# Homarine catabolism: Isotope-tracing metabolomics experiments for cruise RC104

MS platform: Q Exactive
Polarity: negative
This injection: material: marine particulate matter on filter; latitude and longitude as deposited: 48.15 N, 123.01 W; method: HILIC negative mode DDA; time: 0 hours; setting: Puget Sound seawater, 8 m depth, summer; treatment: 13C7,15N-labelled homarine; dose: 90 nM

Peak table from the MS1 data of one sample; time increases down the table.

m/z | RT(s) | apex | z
199.170 | 789 | 1.5e4 | -
241.923 | 790 | 2.7e4 | -
165.077 | 790 | 1.7e4 | -
160.062 | 790 | 1.6e4 | -
104.024 | 790 | 1.6e4 | -
117.019 | 790 | 1.5e4 | -
184.062 | 790 | 1.3e4 | -
216.075 | 790 | 1.2e4 | -
95.979 | 792 | 7.5e4 | -
208.949 | 792 | 4.3e4 | -
270.065 | 792 | 2.0e4 | -
421.075 | 792 | 1.6e4 | -
96.910 | 792 | 1.6e4 | -
100.984 | 793 | 9.0e4 | -
262.901 | 793 | 1.7e4 | -
142.980 | 793 | 1.7e4 | -
61.005 | 793 | 1.3e4 | -
61.026 | 793 | 1.3e4 | -
276.942 | 793 | 1.2e4 | -
93.016 | 794 | 2.2e4 | -
228.069 | 794 | 1.9e4 | -
194.969 | 794 | 1.6e4 | -
61.017 | 795 | 5.4e4 | -
94.963 | 795 | 4.4e4 | -
66.008 | 795 | 2.5e4 | -
340.916 | 795 | 1.7e4 | -
233.934 | 795 | 1.5e4 | -
212.039 | 795 | 1.2e4 | -
107.049 | 795 | 1.2e4 | -
134.985 | 795 | 1.2e4 | -
326.875 | 795 | 1.2e4 | -
130.980 | 795 | 1.1e4 | -
263.911 | 797 | 2.4e4 | -
301.924 | 797 | 1.4e4 | -
61.017 | 798 | 5.2e4 | -
212.131 | 798 | 3.5e4 | -
274.909 | 798 | 2.0e4 | -
253.924 | 798 | 1.7e4 | -
199.956 | 798 | 1.2e4 | -
173.977 | 799 | 2.7e4 | -
138.030 | 799 | 1.9e4 | -
245.913 | 799 | 1.3e4 | -
302.921 | 799 | 1.3e4 | -
121.028 | 800 | 4.8e4 | -
125.899 | 800 | 1.6e4 | -
97.972 | 800 | 1.2e4 | -
150.958 | 802 | 4.6e4 | -
200.953 | 803 | 1.3e4 | -
121.028 | 804 | 4.9e4 | -
174.940 | 804 | 4.2e4 | -
61.036 | 804 | 3.8e4 | -
82.005 | 804 | 1.5e4 | -
211.939 | 804 | 1.2e4 | -
134.865 | 804 | 1.2e4 | -
61.017 | 805 | 6.8e4 | -
149.962 | 805 | 4.0e4 | -
221.154 | 805 | 1.4e4 | -
61.115 | 807 | 7.2e4 | -
144.974 | 807 | 2.5e4 | -
318.886 | 807 | 1.5e4 | -
322.918 | 807 | 1.5e4 | -
355.870 | 808 | 1.2e4 | -
140.011 | 808 | 1.2e4 | -
175.024 | 809 | 2.8e4 | -
154.086 | 809 | 1.5e4 | -
250.963 | 809 | 1.2e4 | -
172.976 | 810 | 8.5e4 | -
61.003 | 810 | 2.3e4 | -
152.985 | 812 | 2.0e4 | -
116.958 | 812 | 1.6e4 | -
157.997 | 812 | 1.4e4 | -
250.922 | 813 | 1.7e4 | -
228.933 | 813 | 1.2e4 | -
61.115 | 814 | 7.4e4 | -
121.028 | 814 | 5.6e4 | -
94.029 | 814 | 2.4e4 | -
141.965 | 814 | 2.3e4 | -
280.905 | 814 | 1.7e4 | -
158.046 | 814 | 1.5e4 | -
150.949 | 814 | 1.3e4 | -
92.032 | 814 | 1.2e4 | -
134.035 | 816 | 7.9e4 | -
163.062 | 816 | 7.0e4 | -
150.066 | 816 | 6.2e4 | -
171.067 | 816 | 6.0e4 | -
107.024 | 816 | 5.2e4 | -
159.067 | 816 | 5.1e4 | -
86.023 | 816 | 4.7e4 | -
138.066 | 816 | 4.7e4 | -
147.066 | 816 | 4.5e4 | -
175.062 | 816 | 3.9e4 | -
93.008 | 816 | 3.5e4 | -
189.077 | 816 | 2.8e4 | -
129.091 | 816 | 2.8e4 | -
137.034 | 816 | 2.6e4 | -
65.997 | 816 | 2.5e4 | -
161.046 | 816 | 2.3e4 | -
113.034 | 816 | 2.2e4 | -
98.035 | 816 | 1.8e4 | -
119.060 | 816 | 1.7e4 | -
